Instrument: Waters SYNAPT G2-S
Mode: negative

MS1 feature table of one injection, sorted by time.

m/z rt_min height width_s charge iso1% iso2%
111.081 2.78 2.2e3 5 - - -
256.119 2.78 2.1e3 6 - - -
441.179 2.78 1.1e3 6 - - -
388.159 2.78 9.5e2 6 - - -
215.128 2.78 7.9e2 5 - - -
263.095 2.78 7.3e2 7 - - -
479.121 2.80 3.9e3 3 - - -
332.117 2.80 3.3e3 10 1 20 -
378.159 2.80 3.2e3 5 - - -
307.140 2.80 2.6e3 6 - - -
345.119 2.80 1.6e3 13 1 34 -
379.162 2.80 1.4e3 5 - - -
496.093 2.80 9.4e2 4 - - -
365.130 2.80 8.6e2 6 - - -
479.084 2.80 7.1e2 7 - - -
474.110 2.80 6.4e2 11 - - -
429.087 2.80 3.9e2 9 - - -
315.108 2.80 3.4e2 7 - - -
156.045 2.81 4.5e3 4 - - -
599.075 2.81 1.3e3 9 - - -
358.133 2.81 1.0e3 8 - - -
461.075 2.81 9.9e2 4 - - -
225.077 2.81 8.3e2 7 - - -
137.024 2.81 7.2e2 8 - - -
136.039 2.81 6.4e2 4 - - -
192.066 2.81 6.2e2 8 - - -
299.109 2.81 4.4e2 5 - - -
445.103 2.81 3.5e2 11 - - -
545.060 2.81 3.5e2 13 - - -
348.148 2.83 2.5e3 6 - - -
429.178 2.83 2.5e3 5 - - -
405.177 2.83 2.4e3 5 1 18 -
392.139 2.83 1.5e3 5 - - -
261.134 2.83 1.0e3 7 - - -
195.066 2.83 1.0e3 5 - - -
633.151 2.83 1.0e3 3 - - -
258.135 2.83 6.2e2 5 - - -
353.128 2.83 4.5e2 5 - - -
413.150 2.83 4.3e2 4 - - -
255.066 2.85 5.2e3 4 - - -
535.184 2.85 4.6e3 6 1 28 -
488.158 2.85 3.0e3 4 - - -
369.098 2.85 2.8e3 4 - - -
472.104 2.85 2.5e3 4 1 31 -
567.022 2.85 1.7e3 4 - - -
469.056 2.85 1.4e3 4 - - -
291.136 2.85 1.2e3 3 - - -
254.103 2.85 8.6e2 7 - - -
494.172 2.85 6.8e2 6 - - -
465.103 2.85 6.1e2 5 - - -
283.119 2.85 5.6e2 14 - - -
437.167 2.85 4.7e2 5 - - -
573.133 2.85 4.1e2 5 - - -
365.019 2.87 2.6e3 59 - - -
306.995 2.87 2.3e3 11 - - -
243.124 2.87 2.2e3 5 - - -
521.169 2.87 1.9e3 3 - - -
202.108 2.87 1.7e3 3 - - -
227.038 2.87 1.5e3 6 - - -
270.008 2.87 1.2e3 12 - - -
405.213 2.87 9.0e2 8 - - -
418.180 2.87 7.1e2 7 - - -
214.966 2.87 5.9e2 10 - - -
491.086 2.87 4.0e2 4 - - -
334.135 2.87 3.9e2 12 - - -
226.018 2.87 3.8e2 13 - - -
248.005 2.88 5.5e3 8 1 10 -
273.007 2.88 3.9e3 13 1 14 -
373.151 2.88 2.7e3 4 - - -
418.209 2.88 2.2e3 7 - - -
213.113 2.88 1.9e3 3 - - -
121.065 2.88 1.8e3 3 - - -
107.050 2.88 1.8e3 9 - - -
263.150 2.88 1.7e3 5 - - -
251.103 2.88 1.3e3 5 - - -
257.103 2.88 1.3e3 5 - - -
285.006 2.88 1.1e3 5 - - -
259.119 2.88 1.1e3 3 - - -
403.162 2.88 9.6e2 6 - - -
187.133 2.88 9.4e2 5 - - -
429.213 2.88 8.6e2 9 - - -
245.140 2.88 8.1e2 5 - - -
352.021 2.88 7.3e2 8 - - -
301.166 2.88 6.9e2 11 - - -
535.138 2.88 6.7e2 6 - - -
364.997 2.88 6.7e2 10 - - -
358.198 2.88 6.5e2 8 - - -
275.021 2.88 6.3e2 9 - - -
445.210 2.88 6.0e2 18 - - -
433.211 2.88 4.6e2 10 - - -
296.009 2.88 4.0e2 7 - - -
200.002 2.88 3.7e2 11 - - -
559.113 2.88 3.7e2 8 - - -
499.149 2.90 1.6e3 4 - - -
313.092 2.90 1.5e3 3 - - -
521.133 2.90 1.1e3 7 - - -
404.174 2.90 9.3e2 7 - - -
367.015 2.90 8.4e2 7 - - -
367.143 2.90 8.1e2 10 - - -
301.056 2.90 6.1e2 12 - - -
525.152 2.90 4.3e2 6 - - -
304.047 2.92 5.4e3 4 - - -
319.140 2.92 4.8e3 5 1 14 -
171.102 2.92 3.9e3 7 - - -
547.147 2.92 3.0e3 5 - - -
292.122 2.92 2.2e3 5 - - -
419.194 2.92 9.9e2 7 - - -
523.145 2.92 9.0e2 9 - - -
366.021 2.92 7.4e2 8 - - -
481.100 2.92 5.3e2 7 - - -
565.194 2.92 4.9e2 8 - - -
217.018 2.92 4.9e2 12 - - -
416.164 2.92 4.7e2 8 - - -
501.164 2.92 4.3e2 17 - - -
351.018 2.93 3.6e3 9 - - -
309.101 2.93 3.0e3 8 - - -
463.088 2.93 2.6e3 5 - - -
236.095 2.93 2.5e3 5 - - -
335.171 2.93 2.4e3 6 - - -
849.285 2.93 1.9e3 4 - - -
223.061 2.93 1.4e3 5 - - -
847.272 2.93 7.5e2 6 - - -
333.191 2.93 6.4e2 10 - - -
473.147 2.93 5.6e2 7 - - -
113.024 2.96 5.4e3 5 - - -
194.082 2.96 3.2e3 5 - - -
193.050 2.96 1.9e3 17 - - -
183.102 2.96 8.2e2 7 - - -
561.057 2.96 4.8e2 8 - - -
379.163 2.96 4.6e2 6 - - -
389.183 2.96 3.5e2 19 - - -
477.104 2.98 5.3e3 6 - - -
299.056 2.98 5.1e3 5 - - -
467.061 2.98 4.7e3 5 1 28 -
303.108 2.98 2.5e3 8 - - -
307.140 2.98 2.5e3 5 - - -
513.069 2.98 1.7e3 6 1 33 -
204.067 2.98 1.6e3 5 - - -
119.050 2.98 1.6e3 6 - - -
440.158 2.98 1.1e3 7 - - -
268.038 2.98 8.9e2 9 - - -
497.074 2.98 5.8e2 13 - - -
527.045 2.98 4.4e2 11 - - -
221.084 2.98 3.8e2 8 - - -
276.984 2.98 3.4e2 8 - - -
228.124 3.00 5.7e3 4 - - -
595.133 3.00 2.5e3 5 - - -
416.194 3.00 2.3e3 3 - - -
359.135 3.00 1.8e3 5 - - -
301.087 3.00 8.0e2 3 - - -
265.087 3.00 4.1e2 10 - - -
418.165 3.00 4.0e2 10 - - -
447.188 3.00 3.4e2 20 - - -
361.151 3.01 5.3e3 4 1 27 -
416.157 3.01 3.0e3 3 - - -
256.119 3.01 2.0e3 4 - - -
360.147 3.01 1.0e3 15 - - -
449.203 3.01 6.9e2 10 - - -
227.129 3.01 6.1e2 4 - - -
225.113 3.01 5.5e2 14 - - -
481.104 3.01 5.1e2 3 - - -
377.183 3.01 5.0e2 11 - - -
329.124 3.01 3.4e2 5 - - -
318.138 3.03 2.7e3 4 - - -
427.198 3.03 2.1e3 5 1 26 -
413.146 3.03 1.8e3 4 - - -
239.090 3.03 1.8e3 4 - - -
203.083 3.03 1.6e3 6 - - -
337.057 3.03 1.4e3 3 - - -
285.040 3.03 1.3e3 5 - - -
196.061 3.03 1.1e3 6 - - -
155.107 3.03 1.0e3 10 - - -
353.025 3.03 9.6e2 10 - - -
319.213 3.03 7.4e2 4 - - -
342.099 3.03 7.1e2 8 - - -
463.125 3.03 6.1e2 8 - - -
338.109 3.03 4.6e2 4 - - -
301.131 3.03 4.4e2 9 - - -
245.093 3.05 5.5e3 4 - - -
283.061 3.05 4.0e3 4 - - -
120.045 3.05 3.6e3 4 - - -
340.188 3.05 7.1e2 4 - - -
387.166 3.05 3.4e2 12 - - -
637.143 3.07 2.0e3 4 - - -
273.170 3.07 1.3e3 7 - - -
339.073 3.07 1.0e3 4 - - -
187.097 3.07 8.4e2 4 - - -
371.133 3.08 3.5e3 6 - - -
469.101 3.08 2.2e3 4 - - -
397.151 3.08 2.1e3 6 - - -
129.092 3.08 1.0e3 7 - - -
295.130 3.08 8.3e2 6 - - -
461.111 3.08 6.7e2 9 - - -
333.154 3.08 5.8e2 13 - - -
379.178 3.08 5.4e2 20 - - -
331.140 3.08 5.2e2 11 - - -
287.058 3.08 4.1e2 27 - - -
215.001 3.08 4.0e2 9 - - -
361.132 3.08 3.9e2 9 - - -
503.085 3.10 5.0e3 4 - - -
